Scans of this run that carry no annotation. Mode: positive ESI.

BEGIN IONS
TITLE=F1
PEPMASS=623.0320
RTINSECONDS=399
623.0316 999
558.0150 252
541.0079 100
540.0041 793
477.9861 321
475.9901 163
457.9809 47
455.9832 151
415.9680 100
413.9719 116
393.9642 176
353.9479 41
351.9524 71
331.9441 76
325.2032 47
289.9321 49
END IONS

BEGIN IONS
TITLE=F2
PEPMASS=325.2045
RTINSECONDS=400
325.2043 999
323.1911 142
282.3070 91
197.1170 42
194.0857 34
175.1272 48
154.9266 38
152.9990 36
145.0809 68
143.0656 65
136.0989 33
105.0441 53
97.0737 44
END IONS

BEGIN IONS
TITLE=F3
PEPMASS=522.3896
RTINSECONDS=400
522.3889 999
241.0887 27
240.0853 324
185.0589 74
184.0555 927
182.0109 22
181.0080 235
166.0429 77
124.9764 389
105.0853 45
104.0812 739
86.0681 147
END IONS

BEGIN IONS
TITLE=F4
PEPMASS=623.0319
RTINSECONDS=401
623.0317 999
558.0161 246
541.0083 77
540.0040 750
478.9852 36
477.9861 295
475.9910 155
457.9799 44
455.9842 125
415.9671 104
413.9706 101
393.9642 143
351.9527 60
331.9455 71
325.2043 42
289.9322 41
END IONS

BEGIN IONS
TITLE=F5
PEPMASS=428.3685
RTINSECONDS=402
428.3682 904
370.2983 44
369.2921 197
267.2555 53
144.0805 189
95.0588 25
86.0041 57
85.0001 999
END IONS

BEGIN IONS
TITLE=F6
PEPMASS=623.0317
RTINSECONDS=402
623.0319 999
558.0158 242
541.0094 79
540.0043 803
477.9856 292
475.9907 163
457.9777 53
455.9827 132
415.9672 106
413.9710 88
393.9648 165
353.9481 36
351.9516 59
331.9446 82
325.2047 82
323.1897 47
289.9327 47
END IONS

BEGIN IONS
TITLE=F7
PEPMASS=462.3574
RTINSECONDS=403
341.1706 133
340.3384 36
339.3362 275
338.3328 999
325.2095 21
168.0500 72
END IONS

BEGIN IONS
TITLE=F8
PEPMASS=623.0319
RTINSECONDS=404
623.0315 999
558.0153 247
541.0070 84
540.0040 759
477.9861 290
475.9901 156
457.9799 43
455.9836 168
415.9674 102
413.9712 91
393.9642 161
351.9521 55
331.9445 67
325.2036 59
323.1888 43
289.9324 54
END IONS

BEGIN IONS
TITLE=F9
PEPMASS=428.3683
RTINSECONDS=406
428.3680 999
426.4187 56
426.2968 507
425.4008 64
387.1789 124
369.2927 150
362.2931 150
361.1934 61
359.1819 181
343.1888 127
341.1696 201
317.1661 60
173.0777 57
151.0544 96
149.0728 54
144.0798 118
137.0343 54
135.0939 68
109.0754 54
107.0584 80
86.0035 64
85.0002 930
END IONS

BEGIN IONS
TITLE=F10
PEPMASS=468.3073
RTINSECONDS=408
468.3065 362
466.3401 198
466.2964 255
465.2910 442
434.3012 196
341.1691 167
303.1802 173
294.3032 297
177.0921 212
176.0887 999
174.1107 147
174.0745 193
158.0772 490
147.0932 144
147.0591 185
146.0769 155
135.0616 159
131.0631 279
107.0597 261
106.0489 149
105.0442 868
93.0420 155
END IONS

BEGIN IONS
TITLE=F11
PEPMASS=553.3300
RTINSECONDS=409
553.3297 720
319.1955 316
237.1494 320
235.1333 339
225.1489 375
223.1330 327
221.1172 360
211.1317 999
209.1151 428
197.1149 516
196.1074 489
195.0995 456
183.0983 377
181.0827 413
171.0975 460
169.0819 450
157.0802 523
145.0801 399
143.0639 327
133.0784 325
121.0774 395
119.0619 329
END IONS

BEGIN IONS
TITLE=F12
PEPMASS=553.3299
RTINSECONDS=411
553.3285 620
496.3043 813
237.1487 462
235.1337 417
225.1488 385
223.1332 358
221.1163 409
211.1316 999
209.1148 380
197.1157 602
196.1069 567
195.0995 479
183.0984 440
181.0833 469
171.0974 574
169.0819 567
157.0796 574
145.0796 520
143.0630 567
133.0783 502
121.0412 456
119.0613 398
END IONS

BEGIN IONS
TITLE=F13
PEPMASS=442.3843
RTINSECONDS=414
442.3849 999
440.3149 131
423.3170 23
422.2631 20
384.3115 96
383.3097 362
299.2852 34
253.2751 29
179.1231 24
159.0948 18
155.1586 33
154.0622 18
145.0808 34
144.0798 108
85.0733 20
85.0003 870
END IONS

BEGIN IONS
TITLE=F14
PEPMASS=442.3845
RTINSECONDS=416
442.3849 102
440.3119 999
425.2894 40
383.3079 35
377.3143 56
376.3117 202
360.3151 65
152.0477 101
84.9999 109
END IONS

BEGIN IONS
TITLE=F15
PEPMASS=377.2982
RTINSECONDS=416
377.2981 329
359.2874 35
321.2332 79
193.1423 26
180.1283 114
179.1248 999
123.0568 163
109.0393 47
END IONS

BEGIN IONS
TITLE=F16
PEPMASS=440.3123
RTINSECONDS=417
440.3118 999
425.2892 24
421.2644 21
383.3053 11
377.3128 50
376.3124 185
362.2967 13
361.3214 18
360.3165 57
334.2649 8
264.1795 8
236.1485 15
222.1331 14
194.0974 17
166.0649 31
163.0761 14
153.0536 8
152.0471 87
149.0603 9
125.0201 15
124.0138 15
84.9991 25
END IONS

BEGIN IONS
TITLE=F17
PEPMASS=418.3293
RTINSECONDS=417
399.2827 40
356.3363 32
355.3323 232
354.3291 999
337.3222 115
336.3172 458
108.0227 138
90.0100 39
END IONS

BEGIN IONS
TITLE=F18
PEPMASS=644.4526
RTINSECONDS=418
644.4528 999
642.4201 19
641.4197 31
521.5085 31
520.5062 83
519.4943 12
518.4891 24
503.4990 24
502.4946 87
501.4874 10
500.4776 26
341.2005 43
339.1824 14
327.2180 19
325.2058 35
280.2517 27
264.2564 57
262.2405 19
132.0797 133
105.0842 23
104.0810 399
86.0682 10
END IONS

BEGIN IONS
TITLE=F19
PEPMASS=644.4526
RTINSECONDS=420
644.4514 999
642.4193 121
641.5577 67
641.4156 238
521.5091 203
520.5066 564
518.4888 203
517.3355 67
503.4995 187
502.4958 556
501.4816 69
500.4778 214
341.1989 213
339.1857 132
327.2214 111
325.2060 185
280.2520 230
265.2601 81
264.2557 426
262.2402 115
132.0791 143
104.0812 368
END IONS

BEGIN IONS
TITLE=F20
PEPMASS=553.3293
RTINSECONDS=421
553.3296 699
319.1938 416
299.1844 279
263.1313 344
237.1500 194
221.1153 161
212.1377 261
211.1311 999
197.1146 323
196.1075 363
183.0977 251
173.1115 188
171.0985 325
169.0822 166
157.0800 173
149.0392 179
147.0977 180
145.0792 226
143.0636 216
133.0800 244
121.0772 264
121.0398 189
END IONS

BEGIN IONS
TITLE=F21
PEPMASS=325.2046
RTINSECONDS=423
325.2043 999
323.1857 77
197.1201 33
171.0967 56
169.0851 36
157.0779 41
156.0740 52
149.1105 40
147.0950 29
145.0781 47
129.0482 35
123.0955 37
123.0563 33
119.0615 55
117.0452 36
109.0763 45
107.0588 48
105.0428 35
95.0575 39
93.0417 58
91.0277 36
81.0412 75
END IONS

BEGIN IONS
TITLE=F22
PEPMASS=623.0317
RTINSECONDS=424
623.0316 903
558.0156 203
541.0077 78
540.0039 663
507.2751 73
477.9861 255
475.9903 145
474.3187 100
473.8153 263
473.3138 362
455.9839 140
415.9670 94
413.9724 91
393.9639 152
377.1922 74
359.1814 179
351.9526 60
341.1704 143
331.9453 76
325.2049 999
322.1956 105
95.0589 81
END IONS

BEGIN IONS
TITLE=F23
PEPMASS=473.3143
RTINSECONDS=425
473.3090 495
445.2247 113
427.2125 192
412.2770 418
395.2050 224
377.1937 446
360.1831 266
359.1821 999
342.1739 203
341.1703 771
331.2003 177
322.1960 250
189.0859 172
180.0797 155
161.1128 125
147.0951 140
121.0771 172
107.0595 143
105.0441 120
95.0586 380
93.0430 187
81.0417 164
END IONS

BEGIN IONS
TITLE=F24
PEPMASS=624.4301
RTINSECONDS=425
622.0287 999
540.0036 64
477.9859 22
473.3142 21
326.2075 27
325.2046 184
END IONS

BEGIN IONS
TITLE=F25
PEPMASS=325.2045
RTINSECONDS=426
325.2037 999
323.1892 65
199.1269 26
183.0139 26
179.0202 29
173.1129 35
171.0964 29
161.1113 43
159.0963 42
149.1105 40
147.0970 96
145.0804 34
143.0648 59
131.0637 76
129.0479 43
124.9703 26
119.0616 47
109.0785 26
107.0616 42
105.0451 52
95.0597 67
93.0419 56
END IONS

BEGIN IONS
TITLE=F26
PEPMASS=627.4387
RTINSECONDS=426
627.4354 23
625.0311 31
624.0336 222
542.0102 20
343.2155 42
328.2227 53
327.2198 236
326.2074 232
325.2044 999
323.1877 43
END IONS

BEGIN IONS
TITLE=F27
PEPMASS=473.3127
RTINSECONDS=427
471.3247 144
456.3414 56
455.3475 141
437.3308 93
419.3259 70
414.2823 50
413.2838 204
412.2771 999
367.1886 48
360.1939 41
359.1839 56
341.1785 51
323.2006 55
322.7021 40
257.2164 42
238.0679 43
175.0938 54
163.1295 41
145.0791 81
133.0784 87
97.0739 56
97.0028 60
END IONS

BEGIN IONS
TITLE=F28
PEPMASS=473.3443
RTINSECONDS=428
471.3272 240
412.2756 125
327.2745 250
322.1908 84
177.1089 77
157.0809 106
157.0311 153
145.0283 677
135.0955 63
113.1076 116
104.0797 62
103.0126 280
99.0893 67
98.0055 88
97.0777 88
97.0017 999
87.0171 95
86.0758 95
85.0736 461
83.0577 62
71.0553 280
69.0027 401
END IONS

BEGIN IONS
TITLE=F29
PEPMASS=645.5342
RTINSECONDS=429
643.4304 586
642.4226 196
597.2889 163
522.5210 168
521.5091 295
520.5055 999
519.4921 135
518.4921 321
513.3398 165
503.4990 346
502.4951 725
501.4825 136
500.4828 311
497.1911 137
423.2328 178
341.1985 270
327.2196 157
325.2036 194
280.2524 336
265.2583 153
264.2555 707
262.2401 232
END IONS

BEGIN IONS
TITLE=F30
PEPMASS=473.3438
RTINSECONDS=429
471.3203 179
470.3471 42
412.2766 103
343.1861 42
327.2813 75
325.2057 39
171.0484 65
169.1762 61
157.0308 122
145.0285 348
117.0300 56
115.0127 47
113.0931 39
111.0919 57
109.0776 71
103.0130 224
99.0898 58
97.0016 999
85.0735 442
71.0555 215
70.0075 56
69.0025 306
END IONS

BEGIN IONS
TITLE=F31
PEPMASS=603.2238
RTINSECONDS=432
603.2231 999
545.2114 51
544.2078 147
543.2020 127
530.1945 45
529.2125 150
528.2083 279
527.2058 739
526.1968 86
525.1918 51
520.2084 64
516.2120 61
501.2217 115
500.2147 320
499.2085 664
498.2027 592
497.1912 52
488.2185 55
484.1845 54
483.2158 88
482.2067 58
471.2138 45
END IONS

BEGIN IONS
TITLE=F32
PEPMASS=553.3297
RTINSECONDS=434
553.3306 844
319.1963 492
263.1293 270
237.1491 264
225.1484 316
223.1315 256
211.1319 999
209.1147 336
207.0999 230
197.1149 464
196.1068 517
195.1001 251
183.0987 268
181.0835 256
171.0973 407
169.0815 351
157.0812 361
145.0798 305
143.0636 229
133.0788 328
121.0771 310
121.0415 263
END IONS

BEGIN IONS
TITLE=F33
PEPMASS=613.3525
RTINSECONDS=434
611.4144 426
554.3336 433
553.3285 999
319.1955 469
237.1500 202
235.1329 226
225.1488 318
223.1330 248
221.1159 204
211.1320 648
209.1139 217
197.1147 204
196.1082 216
181.1032 204
173.1130 222
171.0977 273
169.0820 243
157.0810 326
149.0760 282
143.0635 254
133.0793 226
121.0774 334
END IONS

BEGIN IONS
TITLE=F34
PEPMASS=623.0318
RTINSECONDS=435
623.0315 999
558.0145 248
541.0074 102
540.0042 716
477.9857 284
475.9908 157
457.9774 52
455.9842 152
415.9673 99
413.9704 87
393.9640 155
351.9513 52
331.9453 85
END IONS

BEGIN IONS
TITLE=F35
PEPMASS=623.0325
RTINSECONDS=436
623.0322 999
558.0159 277
541.0066 88
540.0040 808
477.9863 304
475.9900 185
457.9783 46
455.9839 162
415.9673 112
413.9709 122
393.9652 157
353.9473 36
351.9518 66
331.9443 79
289.9319 52
END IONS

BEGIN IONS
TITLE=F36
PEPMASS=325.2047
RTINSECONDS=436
325.2034 999
323.1882 150
265.0521 37
221.1368 41
183.0980 35
157.0844 43
151.0918 43
149.1128 36
147.0939 85
131.0667 39
121.0771 51
109.0741 34
107.0599 61
105.0456 80
93.0419 31
END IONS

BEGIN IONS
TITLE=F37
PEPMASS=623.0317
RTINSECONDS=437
623.0321 999
558.0153 239
541.0066 88
540.0041 797
477.9857 296
475.9898 152
457.9792 47
455.9836 132
415.9674 83
413.9706 88
393.9643 161
351.9534 56
331.9447 69
289.9319 46
END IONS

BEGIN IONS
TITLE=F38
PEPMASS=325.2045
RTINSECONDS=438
325.2032 999
293.1304 96
257.1055 75
225.0657 126
223.0533 88
213.1492 108
185.1109 78
181.0881 218
180.9987 70
172.0809 180
171.0134 76
162.0635 88
159.0967 146
159.0115 72
147.0969 136
135.0941 111
133.0774 154
121.0776 114
109.0757 82
107.0612 82
95.0584 164
81.0415 68
END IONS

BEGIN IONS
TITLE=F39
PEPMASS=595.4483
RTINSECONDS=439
450.3241 36
449.8228 81
449.3206 109
361.1975 33
343.1864 45
327.2204 36
324.7134 25
324.2118 48
316.2093 38
315.7078 147
315.2064 307
311.2150 25
310.2123 221
309.2090 999
306.7027 45
306.2008 100
163.1289 23
END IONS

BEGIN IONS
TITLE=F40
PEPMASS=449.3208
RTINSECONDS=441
449.3201 121
379.2085 61
362.2022 44
361.1979 168
344.1887 57
343.1861 277
325.1744 99
324.7135 82
324.2120 160
316.2089 81
315.7077 445
315.2061 999
306.7020 144
306.2006 360
256.1456 78
247.1401 56
213.1482 48
181.0886 103
172.0824 56
163.1280 110
135.0942 88
107.0604 47
END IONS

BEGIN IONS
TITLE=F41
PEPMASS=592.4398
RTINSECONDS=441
450.3248 56
449.8225 157
449.3208 245
361.1971 23
343.1872 31
327.2197 38
324.7132 33
324.2119 69
316.2090 45
315.7079 208
315.2061 422
310.2128 123
309.2090 999
306.7020 42
306.2010 98
163.1279 21
END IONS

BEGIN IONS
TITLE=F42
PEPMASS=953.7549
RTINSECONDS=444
499.3581 24
423.3420 54
347.3340 34
346.3309 244
345.3280 999
327.3166 53
253.2764 23
133.0271 31
93.0274 220
85.0730 21
75.0144 51
END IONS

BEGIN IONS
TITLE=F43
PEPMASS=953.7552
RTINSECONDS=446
951.6654 23
554.2573 207
553.2542 504
500.3656 40
499.3578 215
496.3545 27
455.3022 34
425.3196 41
424.3154 164
423.3385 43
347.3335 29
346.3309 230
345.3272 999
327.3148 47
253.2755 39
211.0479 24
184.0532 28
155.1579 29
133.0258 31
113.1079 22
93.0274 278
75.0142 60
END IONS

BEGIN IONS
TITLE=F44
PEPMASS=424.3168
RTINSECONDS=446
424.3166 999
410.2971 8
409.2925 24
361.3185 32
360.3162 152
346.2990 15
318.2675 6
290.2343 10
276.2177 7
248.1843 9
220.1518 33
206.1358 24
178.1018 25
150.0681 45
137.0566 6
136.0509 67
109.0236 9
END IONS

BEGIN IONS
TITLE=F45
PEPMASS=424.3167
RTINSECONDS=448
424.3168 999
422.3014 22
410.2961 6
409.2914 31
361.3188 37
360.3157 155
358.2983 6
346.2999 20
290.2349 10
276.2163 7
248.1846 10
220.1519 36
207.1393 5
206.1347 24
178.1023 25
169.0517 5
150.0681 57
148.0515 6
137.0573 7
136.0513 63
109.0243 10
108.0164 6
END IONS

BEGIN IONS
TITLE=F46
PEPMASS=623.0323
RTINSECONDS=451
623.0313 999
621.3889 39
558.0151 258
541.0060 85
540.0042 746
477.9847 282
475.9902 159
457.9789 46
455.9843 142
415.9674 99
413.9710 101
393.9644 162
353.9467 36
351.9523 65
331.9443 66
289.9321 47
END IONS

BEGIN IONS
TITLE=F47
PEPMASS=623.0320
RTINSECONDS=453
623.0316 999
621.3912 38
558.0143 246
541.0063 87
540.0042 772
477.9859 292
475.9898 151
457.9792 42
455.9821 140
415.9672 98
413.9726 94
393.9648 148
351.9517 57
339.2771 62
331.9447 70
289.9317 49
END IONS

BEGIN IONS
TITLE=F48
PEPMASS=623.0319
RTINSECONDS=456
623.0317 999
558.0157 253
541.0079 85
540.0042 765
477.9850 280
475.9895 168
457.9784 50
455.9833 136
415.9677 103
413.9701 98
393.9644 168
351.9524 54
331.9450 83
289.9323 50
269.9254 37
END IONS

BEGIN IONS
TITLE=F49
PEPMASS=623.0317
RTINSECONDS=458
623.0317 999
558.0161 230
541.0094 81
540.0045 729
477.9864 275
475.9895 161
457.9797 40
455.9828 124
415.9673 96
413.9720 87
395.9598 34
393.9651 128
351.9516 58
331.9447 67
289.9334 42
END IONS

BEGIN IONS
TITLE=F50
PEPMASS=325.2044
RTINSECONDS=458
325.2039 999
323.1879 121
282.3083 57
241.0711 45
240.0638 33
233.0520 46
193.0700 42
183.0471 37
182.0959 35
145.0788 36
121.0774 39
119.0599 68
105.0432 34
93.0427 42
81.0408 70
79.0269 40
END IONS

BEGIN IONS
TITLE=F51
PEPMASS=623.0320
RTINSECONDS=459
623.0319 999
558.0157 240
541.0067 88
540.0044 775
477.9857 277
475.9896 173
457.9786 42
455.9836 150
415.9669 108
413.9717 111
395.9609 35
393.9651 172
353.9479 36
351.9528 66
331.9448 84
289.9324 52
END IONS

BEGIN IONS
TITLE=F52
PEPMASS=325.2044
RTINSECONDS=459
325.2039 999
323.1895 64
282.3023 40
241.0741 33
235.0802 27
219.0742 24
196.9928 26
187.1268 27
187.0444 27
183.0173 25
167.0301 24
159.0957 27
155.0646 31
145.0841 32
133.0789 27
121.0777 31
107.0594 25
95.0588 32
91.0273 26
END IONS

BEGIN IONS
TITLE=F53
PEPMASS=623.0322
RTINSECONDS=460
623.0318 999
558.0157 261
541.0058 83
540.0034 857
477.9853 300
475.9897 162
457.9803 49
455.9838 154
415.9664 104
413.9724 101
393.9642 167
353.9480 37
351.9527 55
331.9441 73
289.9333 49
END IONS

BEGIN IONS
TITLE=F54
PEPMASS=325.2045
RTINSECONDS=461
325.2034 999
323.1883 88
282.3035 31
193.0666 34
179.0465 31
173.1150 28
121.0777 58
119.0611 35
111.0183 29
109.0756 30
107.0601 29
96.0562 33
END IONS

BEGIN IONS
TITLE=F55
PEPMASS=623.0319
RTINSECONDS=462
623.0315 999
558.0154 271
541.0064 87
540.0042 805
478.9851 48
477.9857 313
475.9896 193
457.9793 48
455.9840 148
415.9669 112
413.9707 113
395.9602 36
393.9638 174
351.9520 54
331.9454 90
289.9322 56
END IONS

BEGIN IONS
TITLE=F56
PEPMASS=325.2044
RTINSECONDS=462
325.2043 999
323.1857 184
323.1386 56
283.1127 44
279.0809 39
264.2560 37
220.8749 36
185.1189 51
169.0809 39
159.0128 46
145.0811 39
115.9424 38
105.0428 62
83.0571 41
END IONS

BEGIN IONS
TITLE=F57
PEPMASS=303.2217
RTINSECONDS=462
173.1142 522
163.1284 348
163.0930 373
161.1121 505
159.0962 574
157.0818 357
149.1119 375
149.0752 315
147.0954 494
145.0795 674
135.0944 730
135.0574 347
133.0789 676
123.0938 332
123.0568 329
121.0770 669
119.0614 740
109.0762 676
107.0594 999
105.0441 619
95.0594 585
93.0434 928
END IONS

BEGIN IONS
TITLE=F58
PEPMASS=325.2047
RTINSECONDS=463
325.2039 999
323.1898 98
282.3044 74
159.0978 53
157.0763 59
151.0902 62
147.0968 61
79.0248 56
END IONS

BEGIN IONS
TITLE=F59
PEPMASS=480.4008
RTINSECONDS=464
480.3998 37
354.2830 30
353.2795 266
352.2767 999
335.2687 22
334.2656 127
306.2716 24
279.2042 22
278.1991 55
210.1707 43
154.1011 28
END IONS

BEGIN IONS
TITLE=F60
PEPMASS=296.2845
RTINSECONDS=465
296.2830 999
254.2702 183
237.0998 67
201.1128 70
199.1325 62
197.1137 59
184.1512 170
170.1359 87
156.1182 186
153.1056 68
142.0990 263
133.0790 64
128.0839 439
121.0765 110
114.0679 405
105.0424 80
100.0484 83
97.0738 119
83.0543 75
81.0408 64
72.0139 521
69.0396 118
END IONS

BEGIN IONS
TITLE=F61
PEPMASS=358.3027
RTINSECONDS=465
358.3021 152
204.1212 20
161.0750 24
148.0550 36
143.0673 21
133.0797 20
122.0743 104
121.0781 24
107.0630 21
106.0478 62
105.0441 999
103.0281 41
95.0583 42
93.0415 33
83.0585 26
END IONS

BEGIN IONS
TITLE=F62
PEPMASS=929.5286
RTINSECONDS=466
929.5281 999
927.7390 17
927.6044 24
873.5461 35
681.3454 18
679.3345 52
656.2657 16
654.3220 26
653.3169 53
644.0089 18
625.4219 35
623.4128 17
567.5521 21
566.5508 78
551.3068 21
524.3589 19
451.2435 20
423.2241 29
300.2748 19
184.0538 53
161.1145 25
104.0808 17
END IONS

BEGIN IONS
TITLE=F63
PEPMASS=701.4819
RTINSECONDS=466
701.4808 999
699.4199 93
698.5594 37
646.4843 38
641.4087 49
447.2839 87
445.2613 35
415.2027 46
401.2194 42
383.2128 37
371.1732 37
369.1971 44
367.1775 40
357.1947 80
356.1867 60
355.1765 42
341.1994 60
339.1814 96
325.2015 36
323.1877 59
278.1635 77
173.1145 44
END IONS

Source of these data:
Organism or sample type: Sarcophyton glaucum
Instrument: maXis
Study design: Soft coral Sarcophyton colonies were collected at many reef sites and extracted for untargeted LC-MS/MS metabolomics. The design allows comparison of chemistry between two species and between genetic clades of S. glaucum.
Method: C18 reverse phase, ESI positive, maXis
Genotype: clade F
Latitude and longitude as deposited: 7.18 N, 134.36 E
Extract: dichloromethane-methanol (1:1)
Material: soft coral tissue, dried
Title: Sarcophyton coral samples from Palau
Keywords: coral
